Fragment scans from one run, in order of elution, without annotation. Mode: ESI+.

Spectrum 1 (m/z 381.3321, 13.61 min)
INTENSE: 381.3345 | MODERATE: 226.9475 | FAINT: 135.0046 150.1269 158.9658 175.0333 179.1488 256.9583 269.8680 312.1527 315.8765 324.2331 334.8109 348.3423 349.3274 364.3115 378.2698 379.1916 379.2885 379.3234

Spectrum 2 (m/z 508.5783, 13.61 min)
INTENSE: 508.5800 | FAINT: 191.0642 194.9822 216.9233 226.9505 256.2951 257.3029 259.1098 270.3259 286.9377 287.1535 315.0109 354.0187 373.9008 381.3339 441.3078 463.3481 464.3611 465.3692 492.5435 505.3286 506.5256

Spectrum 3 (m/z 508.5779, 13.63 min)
INTENSE: 508.5793 | FAINT: 135.0015 158.9612 203.0680 226.9506 242.8431 248.1629 251.1628 254.2856 256.2921 263.1718 268.2978 270.9787 288.9777 440.3573 440.9589 442.3098 464.3591 464.9475 465.3345 493.5580 505.3065

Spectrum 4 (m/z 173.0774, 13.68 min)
INTENSE: 173.0781 | MODERATE: 159.0938 160.0976 | FAINT: 135.1047

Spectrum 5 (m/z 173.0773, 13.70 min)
INTENSE: 173.0787 | MODERATE: 146.0871 158.1018 159.0901 | FAINT: 160.1044 160.9724

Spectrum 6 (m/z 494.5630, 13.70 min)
INTENSE: 494.5633 | MODERATE: 451.3524 | FAINT: 134.9977 158.9612 162.9327 175.1176 200.9493 226.9505 242.2820 270.3091 283.2280 284.2874 287.9568 299.3195 324.1937 378.8042 411.3416 450.3488 453.3651 473.3359 478.4938 492.5363

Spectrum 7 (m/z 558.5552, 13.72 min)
INTENSE: 558.5571 | FAINT: 135.0047 213.9325 216.0804 216.9226 226.9495 229.1594 265.9620 305.1423 308.2058 352.8882 353.9134 362.9222 414.3864 423.2080 447.8980 490.8622 493.1003 496.3760 515.4944 519.4105 555.4323

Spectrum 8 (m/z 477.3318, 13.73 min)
INTENSE: 135.0027 149.0996 205.0408 216.9237 228.2344 256.2646 270.3159 270.9786 272.9846 284.2924 340.3505 438.3438 474.4361 477.3357 | MODERATE: 168.8925 396.4193 411.8743 436.9806 451.7729 459.3254 475.3323 475.4033

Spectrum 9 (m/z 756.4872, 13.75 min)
INTENSE: 756.4894 | MODERATE: 135.0023 147.0219 150.1245 173.0877 184.0746 216.9221 242.9423 243.9453 270.9736 333.1960 344.9187 372.9663 384.2856 617.8553 641.6624 662.4626 686.4379 695.4731 699.5677 716.6202 752.5417

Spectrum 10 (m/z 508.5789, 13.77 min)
INTENSE: 508.5811 | MODERATE: 465.3664 | FAINT: 129.9833 205.1579 216.9220 226.9626 229.1054 241.2670 245.9887 256.3016 266.2545 267.2686 268.3010 324.7997 379.0135 453.3483 464.3560 467.3108 467.3699 471.7872 505.3557 506.5359

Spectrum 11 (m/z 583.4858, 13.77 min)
INTENSE: 536.5763 583.4873 | MODERATE: 226.9534 257.9291 270.9793 294.9422 300.1673 309.9867 339.3345 376.9512 377.9797 378.9632 379.9091 383.1706 385.1600 387.3191 399.1585 447.9153 449.9562 537.5637 538.5710 552.3102

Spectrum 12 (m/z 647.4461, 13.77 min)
INTENSE: 359.2201 645.4427 647.4501 | MODERATE: 150.1392 158.9662 175.0387 200.9503 218.9201 226.9472 229.0782 243.9515 271.9908 337.1378 344.8781 360.2171 391.2103 392.2173 508.9457 561.5065 581.8815 586.5283 611.4166

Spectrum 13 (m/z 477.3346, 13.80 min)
INTENSE: 135.0010 193.1246 242.2509 256.2607 270.9792 475.3766 475.4945 477.3307 | MODERATE: 148.1315 184.8840 216.9207 229.2327 255.9320 257.2678 284.2931 297.2983 310.1096 381.4038 434.0360 437.3302 474.3001 475.7332

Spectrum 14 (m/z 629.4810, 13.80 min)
INTENSE: 150.1302 560.4982 561.5032 | MODERATE: 164.1441 289.1230 321.9114 340.2000 354.8917 562.5268 563.4612 585.3140 613.2482 627.4395 | FAINT: 134.0950 173.0746 323.1946 335.6853 342.2183 345.2097 357.2050 432.9338 585.4247

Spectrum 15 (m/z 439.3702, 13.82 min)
INTENSE: 439.3751 | MODERATE: 137.0076 217.1965 218.9157 226.9488 393.3466 437.3535 | FAINT: 106.9658 150.9278 173.1348 185.0979 187.2241 287.9504 303.8922 338.3305 361.2903 377.3221 380.3014 393.2361 436.4027 437.2387 437.3969

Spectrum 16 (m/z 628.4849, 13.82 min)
INTENSE: 150.1251 560.5026 | MODERATE: 135.1053 151.1333 158.9647 171.0384 173.0747 205.0894 218.9157 283.1609 320.8804 341.2020 355.2180 420.8735 422.9297 452.9075 491.9300 558.5491 561.5064 625.0739 625.3902 626.3434

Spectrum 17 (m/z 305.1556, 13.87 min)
INTENSE: 305.1551 | FAINT: 105.0725 150.1271 175.0335 185.1306 212.2392 303.1499

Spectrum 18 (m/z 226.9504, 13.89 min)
INTENSE: 90.9807 97.1000 128.1384 143.9577 149.1289 150.1221 158.9622 170.0845 181.0721 184.2028 199.1366 211.1257 225.2060

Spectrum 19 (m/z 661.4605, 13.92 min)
INTENSE: 195.0990 661.4657 | MODERATE: 109.0985 132.9888 135.0055 137.1008 150.1270 153.0969 155.1055 225.1073 244.1099 246.1259 269.1556 329.2045 352.3281 359.2191 383.2366 452.2258 527.8721 591.4935 658.5992 659.4548

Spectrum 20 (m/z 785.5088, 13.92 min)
INTENSE: 226.9496 785.5070 | MODERATE: 146.9808 184.0690 243.9407 270.9800 303.0774 380.9492 406.9575 429.7841 430.9071 453.7846 515.8832 523.3049 527.8904 647.0374 651.8613 673.7537 715.5388 722.0002 782.9132 783.5629

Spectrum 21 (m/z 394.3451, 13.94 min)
INTENSE: 394.3465 | MODERATE: 134.0980 | FAINT: 129.9946 158.9661 184.0730 192.9504 257.9323 258.9464 260.9647 270.9741 272.2434 308.2338 322.2464 323.2556 325.9806 352.1675 354.9891 377.1712 378.2271

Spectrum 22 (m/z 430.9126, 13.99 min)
INTENSE: 226.9510 | MODERATE: 119.0875 158.9647 355.3678 362.9203 365.1360 373.3428 428.2299 428.3081 | FAINT: 150.1219 226.1056 227.8326 240.0873 292.9799 368.3452 376.9972 406.1387 428.3740

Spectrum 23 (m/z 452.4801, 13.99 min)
INTENSE: 256.2598 452.4816 | MODERATE: 191.0613 200.1994 228.2310 | FAINT: 129.9855 135.1132 228.2654 228.9605 242.2787 245.9853 257.1815 301.2161 315.0001 317.9209 318.9864 382.2981 409.3013 413.2809 440.7411 450.2055 450.3285

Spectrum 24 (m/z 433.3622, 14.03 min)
INTENSE: 226.9516 433.3670 | MODERATE: 109.0695 158.9644 162.9988 184.8898 184.9816 298.9927 319.0579 389.1387 430.4325 431.3033 | FAINT: 177.8966 236.2025 294.8500 320.8663 347.3033 354.9745 374.3476 375.3571 406.2636 431.3786

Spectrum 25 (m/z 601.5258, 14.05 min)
INTENSE: 226.9492 311.2077 601.5293 | MODERATE: 121.0963 150.1319 200.9456 264.1931 270.9710 272.2469 293.9485 319.2250 462.8712 464.9033 466.2230 474.9482 532.4642 535.4258 558.5582 559.6027 567.3503 598.4727 599.4916

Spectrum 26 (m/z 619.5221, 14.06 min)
INTENSE: 111.9925 131.9626 173.0747 207.9836 289.9430 290.9229 311.9455 330.9657 331.9533 333.2107 333.9479 373.9780 393.9576 401.9308 472.9119 475.9983 477.9838 483.9294 540.0138 616.5916 617.4529 617.5153

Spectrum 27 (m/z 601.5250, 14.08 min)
INTENSE: 601.5272 | MODERATE: 135.0031 158.9632 226.9476 270.9781 558.5534 569.4975 599.4916 | FAINT: 107.9686 150.1246 239.1050 243.9426 264.1867 309.1853 362.9266 396.9312 466.4638 533.9119 537.9156 547.4337 557.4902 559.5792

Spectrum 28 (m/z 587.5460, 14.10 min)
INTENSE: 587.5465 | MODERATE: 585.4664 | FAINT: 191.0673 216.9213 227.9635 231.1012 243.9359 257.0417 265.9561 281.1189 283.1514 315.0008 315.1845 343.1805 353.9270 381.8711 420.8743 448.9494 456.8346 530.5286 573.0824 584.8096

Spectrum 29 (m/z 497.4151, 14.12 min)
INTENSE: 497.4190 | MODERATE: 494.5632 495.5675 | FAINT: 90.9789 158.9634 226.9487 226.9958 240.2636 247.8998 270.2412 270.3230 294.9442 300.1503 362.9206 426.2274 429.3311 468.9260 484.0656 490.7397 494.6536 495.3068 495.3926

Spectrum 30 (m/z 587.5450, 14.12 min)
INTENSE: 587.5509 | FAINT: 150.1271 226.9572 227.8512 234.1182 237.1427 240.2729 267.1713 272.1782 301.1753 302.2088 303.1506 315.0027 317.1768 328.2380 352.8863 411.2008 454.8853 518.9851 526.5250 584.5482 585.4689

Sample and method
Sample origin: Streptococcus vestibularis
Instrument: maXis
Material: biofilm extract
Title: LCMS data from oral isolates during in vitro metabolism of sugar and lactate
